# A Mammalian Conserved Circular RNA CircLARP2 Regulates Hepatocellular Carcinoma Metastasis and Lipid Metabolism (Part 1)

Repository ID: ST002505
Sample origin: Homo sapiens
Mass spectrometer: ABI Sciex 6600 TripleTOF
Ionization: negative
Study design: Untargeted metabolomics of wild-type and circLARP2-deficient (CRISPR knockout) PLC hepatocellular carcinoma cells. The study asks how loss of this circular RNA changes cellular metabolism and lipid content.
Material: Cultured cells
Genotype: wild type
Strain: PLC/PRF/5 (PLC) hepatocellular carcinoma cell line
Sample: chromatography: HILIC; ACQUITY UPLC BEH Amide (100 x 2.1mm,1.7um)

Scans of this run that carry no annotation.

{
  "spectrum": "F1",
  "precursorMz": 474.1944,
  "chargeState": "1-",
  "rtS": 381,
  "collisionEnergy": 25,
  "msms": [[385.205,999],[429.196,892],[474.194,644],[103.920,522],[341.217,515],[96.991,216],[149.823,200]]
}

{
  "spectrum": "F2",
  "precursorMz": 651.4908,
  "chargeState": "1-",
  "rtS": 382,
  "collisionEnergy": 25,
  "msms": [[651.492,999],[215.864,36],[527.300,23],[268.029,23],[80.916,19]]
}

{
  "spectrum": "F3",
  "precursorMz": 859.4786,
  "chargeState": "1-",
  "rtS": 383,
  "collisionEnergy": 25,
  "msms": [[253.219,999],[327.235,358],[791.491,336],[790.930,214],[680.153,201],[548.325,187],[150.952,186],[530.460,180],[330.911,173],[159.806,163]]
}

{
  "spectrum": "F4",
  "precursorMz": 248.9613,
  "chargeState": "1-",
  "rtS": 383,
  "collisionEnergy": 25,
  "msms": [[112.985,999],[180.912,75],[180.924,45]]
}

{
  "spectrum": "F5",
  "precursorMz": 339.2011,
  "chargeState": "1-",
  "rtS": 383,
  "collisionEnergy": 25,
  "msms": [[339.201,999],[213.767,84],[203.938,57],[202.966,51],[112.146,48]]
}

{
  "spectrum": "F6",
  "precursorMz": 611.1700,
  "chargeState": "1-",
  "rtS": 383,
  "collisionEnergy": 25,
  "msms": [[543.180,999],[174.957,627],[413.223,296],[215.061,252],[229.278,188],[215.042,185],[227.917,183],[304.914,173],[125.036,164]]
}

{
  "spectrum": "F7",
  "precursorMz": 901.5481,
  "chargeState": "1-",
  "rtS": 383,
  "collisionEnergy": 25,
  "msms": [[901.548,999],[215.531,628],[241.012,376],[91.641,332],[96.482,313],[162.520,312],[187.050,280]]
}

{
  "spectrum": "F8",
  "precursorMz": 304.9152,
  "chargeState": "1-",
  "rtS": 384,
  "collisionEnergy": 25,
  "msms": [[174.956,999],[146.961,166],[304.915,34]]
}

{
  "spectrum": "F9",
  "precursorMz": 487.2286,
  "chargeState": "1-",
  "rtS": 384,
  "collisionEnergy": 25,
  "msms": [[351.251,999],[112.985,912],[283.267,408],[174.957,338],[429.843,252],[224.193,242],[351.211,223],[304.916,221],[173.883,207],[198.198,207]]
}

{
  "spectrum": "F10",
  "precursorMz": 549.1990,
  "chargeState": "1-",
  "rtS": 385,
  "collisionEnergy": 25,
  "msms": [[413.223,999],[174.956,655],[214.088,288],[409.235,86]]
}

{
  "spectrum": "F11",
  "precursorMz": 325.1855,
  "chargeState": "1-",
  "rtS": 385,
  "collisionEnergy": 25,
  "msms": [[325.185,999],[189.009,249],[174.956,72],[126.905,70],[104.953,52],[146.960,47],[144.904,45],[279.860,37],[289.230,32],[165.878,32]]
}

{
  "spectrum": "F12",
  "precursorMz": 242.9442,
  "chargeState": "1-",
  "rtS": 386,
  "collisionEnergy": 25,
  "msms": [[174.956,999],[146.961,254]]
}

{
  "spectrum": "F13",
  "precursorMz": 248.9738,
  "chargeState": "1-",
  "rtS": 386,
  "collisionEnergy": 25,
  "msms": [[112.985,999],[248.974,713],[180.912,94],[180.924,40]]
}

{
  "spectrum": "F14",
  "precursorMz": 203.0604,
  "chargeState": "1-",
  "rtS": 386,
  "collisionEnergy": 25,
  "msms": [[161.013,999],[203.061,262],[118.966,93],[156.999,77],[114.938,64],[158.998,32]]
}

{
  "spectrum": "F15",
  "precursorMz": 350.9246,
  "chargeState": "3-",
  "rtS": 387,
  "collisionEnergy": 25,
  "msms": [[214.948,999],[333.004,817],[283.266,792],[146.961,594],[307.024,382],[146.983,369],[282.937,364],[174.956,351],[215.505,338],[214.910,189],[90.064,169],[91.270,164],[456.382,144]]
}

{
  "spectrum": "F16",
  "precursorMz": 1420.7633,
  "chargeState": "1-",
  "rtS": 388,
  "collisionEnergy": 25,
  "msms": [[290.091,999],[87.008,502],[419.981,429],[265.298,412],[131.038,377],[139.972,367]]
}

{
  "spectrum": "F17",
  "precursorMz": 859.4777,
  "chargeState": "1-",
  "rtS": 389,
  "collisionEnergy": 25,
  "msms": [[791.494,999],[253.219,993],[327.235,426],[283.244,270],[339.387,204],[379.204,190],[463.749,184],[842.061,174],[82.910,166]]
}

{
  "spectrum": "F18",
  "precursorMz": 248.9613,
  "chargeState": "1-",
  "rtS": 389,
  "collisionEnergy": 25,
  "msms": [[112.985,999],[180.912,96],[180.923,50]]
}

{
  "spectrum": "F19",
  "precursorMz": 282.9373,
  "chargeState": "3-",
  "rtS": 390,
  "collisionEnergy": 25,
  "msms": [[146.961,999],[214.948,393],[214.831,248],[152.979,227],[174.956,190],[300.869,175],[212.803,137],[520.133,125],[76.414,124],[222.765,120],[89.548,110]]
}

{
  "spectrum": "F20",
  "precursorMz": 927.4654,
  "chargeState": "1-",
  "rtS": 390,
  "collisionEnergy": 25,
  "msms": [[253.218,999],[112.985,739],[327.237,738],[791.491,632],[502.409,502],[495.348,432]]
}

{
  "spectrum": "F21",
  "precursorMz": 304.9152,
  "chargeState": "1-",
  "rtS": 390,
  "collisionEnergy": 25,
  "msms": [[174.956,999],[146.961,160],[304.916,40]]
}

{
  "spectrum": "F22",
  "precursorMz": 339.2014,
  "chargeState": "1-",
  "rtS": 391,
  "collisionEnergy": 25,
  "msms": [[339.201,999],[134.977,89],[158.929,75],[202.964,75],[311.078,52],[270.894,51],[327.221,50],[113.114,48],[186.940,47],[156.999,44],[93.049,43],[107.088,41]]
}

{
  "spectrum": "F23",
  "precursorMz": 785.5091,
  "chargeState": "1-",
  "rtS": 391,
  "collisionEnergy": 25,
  "msms": [[112.985,999],[253.216,150],[418.964,122],[409.439,103],[541.455,103],[498.560,99],[499.423,96]]
}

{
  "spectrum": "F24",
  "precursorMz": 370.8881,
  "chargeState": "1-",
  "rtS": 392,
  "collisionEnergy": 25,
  "msms": [[166.924,999],[174.956,591],[234.913,203],[216.033,148],[301.950,127],[324.405,115],[102.858,97],[203.085,96]]
}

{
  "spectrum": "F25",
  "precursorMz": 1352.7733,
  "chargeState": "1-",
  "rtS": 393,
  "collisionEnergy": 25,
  "msms": [[290.090,999],[87.008,839],[570.709,370],[310.865,339]]
}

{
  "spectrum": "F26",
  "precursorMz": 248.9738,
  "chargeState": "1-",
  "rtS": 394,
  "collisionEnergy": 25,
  "msms": [[112.985,999],[248.974,767],[180.912,93],[180.924,48]]
}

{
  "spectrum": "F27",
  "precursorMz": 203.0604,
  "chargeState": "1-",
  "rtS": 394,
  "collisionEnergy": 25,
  "msms": [[161.013,999],[203.060,217],[118.966,76],[156.999,74],[114.938,61],[158.997,45]]
}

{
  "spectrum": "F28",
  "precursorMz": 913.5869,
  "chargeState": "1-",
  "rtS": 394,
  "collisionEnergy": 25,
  "msms": [[913.583,999],[257.156,155],[167.834,80],[539.355,76],[152.995,74]]
}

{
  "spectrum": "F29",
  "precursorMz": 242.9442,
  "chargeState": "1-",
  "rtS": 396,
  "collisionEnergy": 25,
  "msms": [[174.956,999],[146.961,262]]
}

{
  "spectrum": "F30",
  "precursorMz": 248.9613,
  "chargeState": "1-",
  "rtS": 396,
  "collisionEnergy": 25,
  "msms": [[112.985,999],[180.912,83],[180.924,46]]
}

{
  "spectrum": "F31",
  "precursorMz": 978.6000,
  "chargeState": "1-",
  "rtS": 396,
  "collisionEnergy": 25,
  "msms": [[419.110,999],[310.907,885],[438.660,838],[243.176,823],[251.316,793],[169.956,792],[175.093,736]]
}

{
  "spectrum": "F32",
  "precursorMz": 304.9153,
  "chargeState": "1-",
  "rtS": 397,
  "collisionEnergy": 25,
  "msms": [[174.956,999],[146.961,165]]
}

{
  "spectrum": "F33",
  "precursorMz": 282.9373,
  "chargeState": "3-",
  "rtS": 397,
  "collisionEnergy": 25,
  "msms": [[146.961,999],[214.949,275],[146.983,262],[152.979,251],[202.609,143],[405.414,135],[112.402,118],[189.009,114]]
}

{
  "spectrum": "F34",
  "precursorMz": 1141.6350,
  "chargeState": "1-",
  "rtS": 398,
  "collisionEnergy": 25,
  "msms": [[1141.639,999],[112.985,205],[98.091,201],[419.068,200],[366.717,194],[103.886,187],[293.346,183]]
}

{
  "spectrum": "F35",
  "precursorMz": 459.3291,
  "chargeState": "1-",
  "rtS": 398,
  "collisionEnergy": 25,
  "msms": [[459.329,999],[254.920,62],[102.956,53],[174.954,34],[287.108,29],[258.858,29],[335.685,25]]
}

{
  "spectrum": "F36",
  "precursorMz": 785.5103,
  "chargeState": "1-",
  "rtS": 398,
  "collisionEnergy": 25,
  "msms": [[112.985,999],[253.218,475],[717.470,247],[732.289,201],[173.201,191]]
}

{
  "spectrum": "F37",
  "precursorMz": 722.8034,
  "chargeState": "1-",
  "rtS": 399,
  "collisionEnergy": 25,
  "msms": [[382.876,999],[112.985,830],[304.916,679],[101.111,607]]
}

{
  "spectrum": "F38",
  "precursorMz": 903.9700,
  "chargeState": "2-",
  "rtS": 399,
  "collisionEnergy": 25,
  "msms": [[903.968,999],[290.091,532],[87.008,309],[215.324,81],[112.985,81],[291.091,80],[244.041,77],[142.051,72],[570.875,71],[349.536,71],[126.056,66],[319.967,65],[398.240,63],[303.963,62],[462.425,61],[642.440,61],[188.544,60],[202.073,59],[190.971,56],[80.583,56],[126.889,54]]
}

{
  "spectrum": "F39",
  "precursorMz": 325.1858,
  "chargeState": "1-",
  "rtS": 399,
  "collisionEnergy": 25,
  "msms": [[325.184,999],[189.008,399],[126.904,79],[146.961,73],[174.957,68],[279.858,65],[301.943,57],[104.953,41],[144.904,38]]
}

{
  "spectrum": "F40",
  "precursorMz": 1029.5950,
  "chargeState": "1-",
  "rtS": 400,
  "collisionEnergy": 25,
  "msms": [[112.985,999],[878.789,433],[92.877,430],[156.131,410],[134.856,390],[363.922,378],[145.158,355],[217.965,350],[92.870,341]]
}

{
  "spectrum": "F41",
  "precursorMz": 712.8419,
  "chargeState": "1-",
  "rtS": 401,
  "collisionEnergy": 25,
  "msms": [[304.915,999],[372.906,350],[174.956,125],[112.984,124],[480.558,112],[194.105,107]]
}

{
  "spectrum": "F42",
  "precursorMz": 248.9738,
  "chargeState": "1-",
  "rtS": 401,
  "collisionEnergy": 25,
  "msms": [[112.985,999],[248.974,730],[180.912,93],[180.923,40]]
}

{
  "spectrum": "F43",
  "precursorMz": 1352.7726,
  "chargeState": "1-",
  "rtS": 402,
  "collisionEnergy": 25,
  "msms": [[290.091,999],[1103.582,473],[87.008,458],[1125.693,436],[196.233,359],[176.029,351],[81.039,344],[231.903,344],[132.979,329]]
}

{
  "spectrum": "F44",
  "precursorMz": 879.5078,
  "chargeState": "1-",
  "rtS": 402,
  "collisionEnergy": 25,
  "msms": [[879.513,999],[241.012,428],[469.327,300],[423.200,273]]
}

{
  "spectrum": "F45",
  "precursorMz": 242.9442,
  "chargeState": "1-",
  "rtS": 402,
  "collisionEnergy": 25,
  "msms": [[174.956,999],[146.961,265]]
}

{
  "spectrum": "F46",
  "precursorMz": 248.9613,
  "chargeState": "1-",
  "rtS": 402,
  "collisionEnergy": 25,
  "msms": [[112.985,999],[180.912,93],[180.924,42],[180.972,31]]
}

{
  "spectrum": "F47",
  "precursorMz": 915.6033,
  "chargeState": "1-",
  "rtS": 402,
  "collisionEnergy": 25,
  "msms": [[915.602,999],[607.402,698],[277.182,642],[697.438,395],[389.237,317],[205.160,213],[479.269,147],[174.957,128],[104.077,110],[95.068,100],[148.180,90]]
}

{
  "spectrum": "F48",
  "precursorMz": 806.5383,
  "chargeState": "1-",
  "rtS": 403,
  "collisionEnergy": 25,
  "msms": [[214.057,999],[327.234,653],[299.261,485],[806.542,452],[301.949,347],[283.246,302],[270.207,286]]
}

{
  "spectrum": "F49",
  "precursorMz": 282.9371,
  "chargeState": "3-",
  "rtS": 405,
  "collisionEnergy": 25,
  "msms": [[146.961,999],[214.949,423],[152.978,225],[174.955,161],[146.982,145],[391.187,114],[309.112,114],[370.410,111],[122.952,107],[187.904,107],[225.282,105],[106.222,105],[93.426,103],[146.041,102],[93.846,102],[208.613,101],[151.435,101],[147.082,101],[144.429,99],[95.065,97],[148.506,97]]
}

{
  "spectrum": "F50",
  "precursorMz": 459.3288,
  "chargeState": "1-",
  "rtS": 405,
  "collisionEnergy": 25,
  "msms": [[459.329,999],[214.090,161],[254.920,161],[174.957,88],[301.907,82],[214.068,70],[388.721,59],[119.946,51]]
}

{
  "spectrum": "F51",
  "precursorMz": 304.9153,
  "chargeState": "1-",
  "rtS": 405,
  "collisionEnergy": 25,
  "msms": [[174.956,999],[146.961,165],[304.915,36]]
}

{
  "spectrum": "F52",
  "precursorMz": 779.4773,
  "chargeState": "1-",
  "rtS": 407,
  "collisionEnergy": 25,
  "msms": [[779.482,999],[241.012,387],[313.822,207],[102.124,188]]
}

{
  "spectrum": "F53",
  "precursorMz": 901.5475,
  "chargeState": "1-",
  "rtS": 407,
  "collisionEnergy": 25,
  "msms": [[901.545,999],[319.230,444],[152.996,358],[322.117,259],[112.985,232],[229.936,218],[170.985,204],[169.913,201]]
}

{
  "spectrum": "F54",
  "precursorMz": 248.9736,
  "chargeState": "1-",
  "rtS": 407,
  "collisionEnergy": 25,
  "msms": [[112.985,999],[248.974,786],[180.912,88],[180.924,35]]
}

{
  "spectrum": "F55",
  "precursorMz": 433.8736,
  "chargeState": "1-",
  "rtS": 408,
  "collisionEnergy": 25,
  "msms": [[174.956,999],[215.936,315],[297.910,252],[92.331,229],[111.791,223]]
}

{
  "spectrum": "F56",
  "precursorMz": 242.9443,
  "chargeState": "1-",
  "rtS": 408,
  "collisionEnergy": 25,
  "msms": [[174.956,999],[146.961,255]]
}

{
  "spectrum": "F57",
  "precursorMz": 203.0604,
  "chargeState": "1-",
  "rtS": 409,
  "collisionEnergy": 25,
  "msms": [[161.013,999],[203.061,248],[118.966,107],[114.938,86],[156.999,85],[158.998,45]]
}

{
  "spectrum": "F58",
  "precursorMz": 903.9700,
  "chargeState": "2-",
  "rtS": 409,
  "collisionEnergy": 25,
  "msms": [[903.968,999],[112.985,810],[1519.127,730],[188.056,591],[570.522,550],[414.065,504],[136.427,497],[87.907,459],[119.763,414]]
}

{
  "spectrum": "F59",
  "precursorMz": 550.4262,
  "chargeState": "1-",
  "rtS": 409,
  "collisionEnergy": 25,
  "msms": [[550.426,999],[278.916,536],[346.905,118],[217.953,75],[154.043,49],[346.363,45],[110.140,43]]
}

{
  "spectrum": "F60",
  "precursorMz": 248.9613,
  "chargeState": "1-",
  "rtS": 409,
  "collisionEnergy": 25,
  "msms": [[112.985,999],[180.912,93],[180.923,43],[180.973,35]]
}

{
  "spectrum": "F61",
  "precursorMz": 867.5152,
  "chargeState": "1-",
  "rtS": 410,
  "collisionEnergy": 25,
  "msms": [[867.512,999],[329.248,803],[327.233,518],[112.985,472],[244.130,408],[110.106,404],[365.890,388],[444.215,364],[400.914,342]]
}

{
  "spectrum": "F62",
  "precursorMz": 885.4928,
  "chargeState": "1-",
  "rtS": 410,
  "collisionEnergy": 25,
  "msms": [[279.234,999],[213.754,753],[817.505,729],[327.233,640],[112.985,322],[541.984,269],[301.944,243],[283.247,233],[658.330,228],[91.026,199]]
}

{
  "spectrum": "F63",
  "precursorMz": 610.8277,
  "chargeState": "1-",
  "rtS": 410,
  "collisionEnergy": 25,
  "msms": [[550.425,999],[213.898,214],[338.880,121],[551.429,120],[406.867,113],[316.826,65]]
}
